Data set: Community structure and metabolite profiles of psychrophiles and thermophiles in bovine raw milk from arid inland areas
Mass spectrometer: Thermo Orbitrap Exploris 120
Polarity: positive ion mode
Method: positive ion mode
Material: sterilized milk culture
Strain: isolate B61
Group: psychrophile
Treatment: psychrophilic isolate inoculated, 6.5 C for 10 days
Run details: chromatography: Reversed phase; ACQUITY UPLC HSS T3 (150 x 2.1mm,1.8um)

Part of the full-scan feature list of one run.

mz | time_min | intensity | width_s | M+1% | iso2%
519.820 | 7.38 | 1.6e5 | 2 | - | -
847.419 | 7.39 | 4.4e5 | 17 | - | -
785.048 | 7.39 | 2.0e5 | 4 | - | -
419.233 | 7.39 | 1.9e5 | 2 | - | -
606.517 | 7.39 | 1.7e5 | 3 | - | -
783.550 | 7.39 | 2.7e5 | 5 | - | -
131.534 | 7.39 | 2.4e5 | 3 | - | -
865.406 | 7.39 | 2.2e5 | 3 | - | -
311.314 | 7.40 | 2.8e5 | 6 | - | -
939.597 | 7.40 | 2.6e5 | 4 | - | -
858.827 | 7.40 | 2.3e5 | 1 | - | -
857.016 | 7.40 | 2.1e5 | 2 | - | -
714.233 | 7.40 | 2.0e5 | 3 | - | -
533.281 | 7.40 | 2.0e5 | 3 | - | -
666.506 | 7.40 | 2.0e5 | 4 | - | -
677.445 | 7.40 | 1.4e5 | 3 | - | -
684.243 | 7.40 | 1.4e5 | 2 | - | -
101.747 | 7.40 | 3.4e5 | 5 | - | -
783.947 | 7.40 | 2.9e5 | 5 | - | -
546.370 | 7.40 | 2.2e5 | 6 | - | -
890.694 | 7.40 | 2.1e5 | 5 | - | -
223.064 | 7.40 | 1.7e5 | 2 | - | -
681.445 | 7.40 | 1.2e5 | 2 | - | -
854.191 | 7.40 | 3.0e5 | 3 | - | -
722.480 | 7.40 | 2.5e5 | 4 | - | -
649.450 | 7.40 | 2.3e5 | 2 | - | -
215.126 | 7.40 | 1.9e5 | 3 | - | -
813.976 | 7.40 | 1.7e5 | 3 | - | -
714.170 | 7.40 | 1.7e5 | 3 | 180 | -
508.582 | 7.40 | 1.7e5 | 6 | - | -
856.414 | 7.41 | 2.5e5 | 3 | - | -
859.026 | 7.41 | 2.1e5 | 3 | - | -
743.196 | 7.41 | 1.8e5 | 2 | - | -
425.492 | 7.41 | 1.5e5 | 3 | - | -
953.540 | 7.41 | 1.8e5 | 2 | - | -
589.393 | 7.42 | 4.7e5 | 7 | - | -
633.419 | 7.42 | 3.3e5 | 8 | - | -
783.746 | 7.42 | 3.1e5 | 4 | - | -
405.264 | 7.42 | 2.6e5 | 3 | - | -
226.181 | 7.42 | 2.1e5 | 1 | - | -
534.825 | 7.42 | 1.9e5 | 2 | - | -
104.107 | 7.42 | 1.8e5 | 3 | - | -
681.523 | 7.42 | 1.4e5 | 3 | - | -
968.191 | 7.42 | 3.1e5 | 3 | - | -
700.315 | 7.42 | 2.8e5 | 2 | - | -
453.362 | 7.42 | 2.8e5 | 6 | - | -
798.068 | 7.42 | 2.3e5 | 3 | - | -
786.602 | 7.42 | 2.2e5 | 5 | - | -
857.210 | 7.42 | 2.2e5 | 4 | - | -
691.369 | 7.42 | 2.1e5 | 3 | - | -
764.179 | 7.42 | 2.0e5 | 2 | - | -
100.839 | 7.42 | 1.7e5 | 4 | - | -
565.567 | 7.43 | 1.6e5 | 3 | - | -
781.965 | 7.43 | 3.4e5 | 3 | - | -
541.415 | 7.43 | 2.9e5 | 7 | - | -
971.958 | 7.43 | 2.0e5 | 3 | - | -
780.972 | 7.44 | 2.6e5 | 2 | - | -
688.491 | 7.44 | 1.8e5 | 2 | - | -
860.215 | 7.44 | 1.6e5 | 3 | - | -
849.402 | 7.45 | 4.0e5 | 2 | - | -
792.823 | 7.45 | 2.8e5 | 2 | - | -
529.345 | 7.45 | 2.8e5 | 3 | - | -
457.350 | 7.45 | 2.2e5 | 6 | - | -
707.007 | 7.45 | 2.0e5 | 3 | - | -
707.257 | 7.45 | 1.8e5 | 3 | - | -
574.317 | 7.45 | 1.6e5 | 2 | - | -
457.826 | 7.45 | 1.5e5 | 2 | - | -
101.747 | 7.46 | 3.4e5 | 4 | - | -
783.809 | 7.46 | 3.1e5 | 4 | - | -
850.221 | 7.46 | 2.8e5 | 9 | - | -
816.588 | 7.47 | 2.8e5 | 5 | - | -
775.154 | 7.47 | 2.2e5 | 2 | - | -
783.354 | 7.48 | 2.2e5 | 3 | - | -
845.402 | 7.48 | 2.1e5 | 2 | - | -
